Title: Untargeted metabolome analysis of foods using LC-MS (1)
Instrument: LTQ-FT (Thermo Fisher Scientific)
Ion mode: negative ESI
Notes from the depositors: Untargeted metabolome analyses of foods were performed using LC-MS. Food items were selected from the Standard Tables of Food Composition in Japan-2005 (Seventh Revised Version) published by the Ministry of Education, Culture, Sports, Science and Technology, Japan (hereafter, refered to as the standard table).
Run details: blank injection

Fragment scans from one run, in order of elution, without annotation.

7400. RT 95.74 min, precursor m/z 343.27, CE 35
[325.28,100] / [311.40,11] / [327.39,9] / [325.94,6] / [307.39,4] / [299.25,4]

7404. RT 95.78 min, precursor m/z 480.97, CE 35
[463.33,100] / [281.09,95] / [437.37,69] / [330.96,69] / [168.98,36] / [434.10,36] / [462.39,36] / [435.59,31] / [444.38,22] / [218.98,20] / [461.42,18] / [419.55,18] / [420.79,17] / [341.32,13] / [465.45,13] / [472.02,13] / [343.27,12] / [312.37,12] / [395.23,11] / [445.29,11] / [436.65,10] / [231.11,9] / [412.10,9] / [390.63,8] / [229.04,8] / [316.37,7] / [233.06,7] / [460.02,7]

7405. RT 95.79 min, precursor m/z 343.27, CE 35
[325.32,100] / [311.41,7] / [299.14,6] / [327.23,5]

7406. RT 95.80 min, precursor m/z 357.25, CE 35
[339.26,100] / [341.30,14] / [285.25,8] / [323.23,8] / [229.24,6] / [313.21,6] / [215.03,5] / [271.22,5] / [273.15,5] / [299.18,5] / [315.19,4] / [200.93,4] / [263.37,4] / [321.25,4] / [297.32,4] / [257.19,3]

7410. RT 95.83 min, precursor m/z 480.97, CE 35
[463.33,100] / [462.55,59] / [434.61,45] / [281.04,41] / [331.07,32] / [435.53,32] / [390.78,23] / [449.41,21] / [231.05,18] / [337.45,18] / [168.94,17] / [353.36,15] / [409.29,15] / [425.42,15] / [218.85,14] / [481.20,13] / [461.38,13] / [396.13,13] / [460.54,12] / [437.58,12] / [228.99,10] / [289.14,10] / [419.38,10] / [213.05,10] / [417.85,9] / [472.50,9] / [366.86,7] / [363.27,6]

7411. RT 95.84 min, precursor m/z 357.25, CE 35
[339.26,100] / [341.30,15] / [299.13,6] / [323.27,5] / [201.09,4] / [297.29,4] / [313.20,4] / [229.13,4] / [245.41,4] / [285.18,3] / [257.07,3] / [271.20,3]

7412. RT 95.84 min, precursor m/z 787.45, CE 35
[456.17,100] / [457.26,54] / [741.36,23] / [748.59,12] / [751.51,11] / [768.95,11] / [750.78,10] / [454.17,8] / [535.57,4] / [601.18,3]

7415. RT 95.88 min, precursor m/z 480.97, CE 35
[463.37,100] / [331.14,59] / [435.23,47] / [462.57,44] / [281.03,31] / [232.91,26] / [434.22,24] / [445.63,16] / [412.44,15] / [375.33,15] / [465.40,15] / [380.84,13] / [449.25,13] / [168.97,12] / [476.45,12] / [219.10,12] / [213.00,10] / [391.62,10] / [443.63,9] / [407.30,9] / [214.92,9] / [251.21,8] / [464.34,7] / [408.32,7] / [385.44,7] / [413.19,7] / [437.14,7] / [400.55,7]

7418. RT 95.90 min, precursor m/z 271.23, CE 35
[254.23,100] / [228.15,51] / [227.17,17] / [229.07,13] / [212.26,13] / [255.11,11] / [127.25,9] / [244.05,8] / [220.02,7] / [239.79,6] / [226.06,6] / [256.99,5] / [202.81,3]

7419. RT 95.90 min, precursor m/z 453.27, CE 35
[407.43,100] / [435.02,13] / [391.31,6] / [435.63,3] / [200.85,3]

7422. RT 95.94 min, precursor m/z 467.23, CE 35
[449.31,100] / [450.34,43] / [451.39,4] / [448.33,4] / [423.45,3]

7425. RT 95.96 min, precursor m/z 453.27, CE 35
[407.34,100] / [435.08,21] / [393.26,5] / [391.62,3]

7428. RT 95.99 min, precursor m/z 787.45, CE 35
[456.30,100] / [457.26,39] / [749.89,14] / [455.27,11] / [454.34,10] / [751.43,9] / [759.90,9] / [768.87,8] / [441.39,8] / [519.10,7] / [763.44,6] / [689.97,6] / [735.31,5] / [769.54,4] / [750.67,4] / [741.34,4] / [371.18,4] / [552.62,4] / [523.08,4] / [404.15,4] / [662.62,4] / [743.48,3]

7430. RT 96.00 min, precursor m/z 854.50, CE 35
[808.41,100] / [555.44,19] / [524.05,15] / [835.77,12] / [758.61,12] / [478.42,11] / [810.50,8] / [554.37,6] / [818.82,6] / [537.33,5] / [854.49,5] / [800.52,5] / [836.73,4] / [539.25,4] / [444.13,3]

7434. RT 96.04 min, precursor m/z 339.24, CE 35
[321.36,100] / [182.94,63] / [271.33,21] / [323.30,15] / [295.01,11] / [196.98,9] / [183.97,8] / [311.39,7] / [339.20,6] / [170.09,4] / [239.09,3]

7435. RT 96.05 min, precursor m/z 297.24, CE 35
[253.34,100] / [279.25,78] / [182.98,74] / [183.99,11] / [261.89,10] / [225.19,8] / [233.13,6] / [297.33,6] / [239.13,5] / [280.90,5] / [234.14,4] / [197.08,3]

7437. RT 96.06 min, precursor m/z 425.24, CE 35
[407.45,100] / [381.39,38] / [363.51,23] / [395.43,20] / [389.48,19] / [378.85,17] / [408.27,14] / [371.46,13] / [356.01,13] / [383.49,12] / [353.31,9] / [277.25,9] / [187.01,8] / [327.40,8] / [335.10,8] / [325.23,8] / [281.44,7] / [406.22,7] / [239.15,6] / [347.56,6] / [181.06,6] / [273.01,6] / [357.54,6] / [341.08,5] / [344.11,5] / [409.88,5] / [411.40,5] / [365.42,4]

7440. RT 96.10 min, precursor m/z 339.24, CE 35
[321.31,100] / [183.01,58] / [271.16,22] / [323.33,17] / [184.10,13] / [197.07,8] / [339.34,7] / [275.38,5] / [170.05,4] / [245.23,4] / [197.91,3]

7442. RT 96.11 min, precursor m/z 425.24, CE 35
[407.32,100] / [363.39,46] / [379.15,29] / [381.40,18] / [408.29,17] / [389.44,13] / [380.25,11] / [353.19,8] / [365.51,6] / [199.09,4] / [319.92,4] / [409.35,4] / [156.92,4] / [410.18,4] / [232.99,4] / [423.35,4] / [367.33,4]

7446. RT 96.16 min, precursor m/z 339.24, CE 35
[321.25,100] / [183.02,59] / [271.19,29] / [169.98,9] / [295.37,7] / [323.35,7] / [184.02,6] / [311.40,5] / [239.10,5] / [197.16,5] / [339.34,4] / [245.27,4]

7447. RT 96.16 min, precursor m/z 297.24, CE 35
[253.37,100] / [183.05,72] / [279.27,56] / [184.03,16] / [225.25,10] / [297.24,9] / [233.26,8] / [196.98,7] / [261.90,4] / [198.19,4] / [199.20,4]

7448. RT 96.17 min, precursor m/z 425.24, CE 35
[407.61,100] / [363.45,41] / [406.75,35] / [367.10,31] / [173.20,20] / [277.42,15] / [353.29,11] / [405.01,8] / [351.04,7] / [301.38,6] / [302.56,6] / [341.10,5] / [305.00,5] / [381.51,5] / [317.59,5] / [371.22,4] / [409.19,4] / [358.05,4] / [379.08,4] / [383.41,4] / [327.35,4] / [397.51,4] / [334.99,4] / [337.65,4] / [230.97,4]

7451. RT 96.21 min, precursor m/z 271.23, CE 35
[253.30,100] / [225.19,76] / [227.06,29] / [211.31,14] / [229.12,12] / [169.20,9] / [235.04,9] / [255.40,8] / [251.06,5] / [114.86,5] / [129.92,5] / [181.02,4] / [208.88,4] / [92.93,4] / [165.32,3]

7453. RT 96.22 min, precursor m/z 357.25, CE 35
[339.25,100] / [341.30,14] / [271.28,8] / [285.32,6] / [263.37,5] / [187.12,4] / [313.24,4] / [315.44,4] / [297.19,4] / [257.31,4] / [269.31,4] / [229.31,4] / [340.31,4] / [323.25,3]

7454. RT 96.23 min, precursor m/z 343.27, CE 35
[325.32,100] / [299.20,8] / [311.47,6] / [327.32,6] / [255.32,5] / [241.20,3]

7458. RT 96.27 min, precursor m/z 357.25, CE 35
[339.34,100] / [341.24,30] / [297.29,7] / [323.28,7] / [263.29,7] / [201.08,5] / [229.09,4] / [299.39,4] / [271.23,4] / [285.32,4] / [187.21,4] / [243.18,3] / [257.35,3]

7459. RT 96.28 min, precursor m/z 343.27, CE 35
[325.28,100] / [311.23,7] / [298.99,5] / [327.54,4]

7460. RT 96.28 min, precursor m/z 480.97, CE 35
[463.36,100] / [281.02,87] / [437.12,69] / [413.48,35] / [462.09,33] / [331.04,28] / [444.42,26] / [435.07,25] / [449.71,23] / [412.38,19] / [449.05,19] / [419.31,19] / [245.25,17] / [168.91,16] / [265.34,16] / [409.39,15] / [230.91,13] / [229.06,11] / [332.08,10] / [211.01,10] / [465.44,9] / [213.12,9] / [349.57,9] / [422.21,8] / [379.60,8] / [451.29,7] / [391.53,7] / [390.46,7]

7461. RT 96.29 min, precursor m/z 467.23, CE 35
[449.33,100] / [450.33,29] / [422.98,7]

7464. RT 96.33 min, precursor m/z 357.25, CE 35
[339.27,100] / [341.41,19] / [257.25,8] / [340.78,6] / [299.30,6] / [315.32,6] / [271.30,4] / [229.29,4] / [199.18,4] / [321.20,3] / [323.42,3]
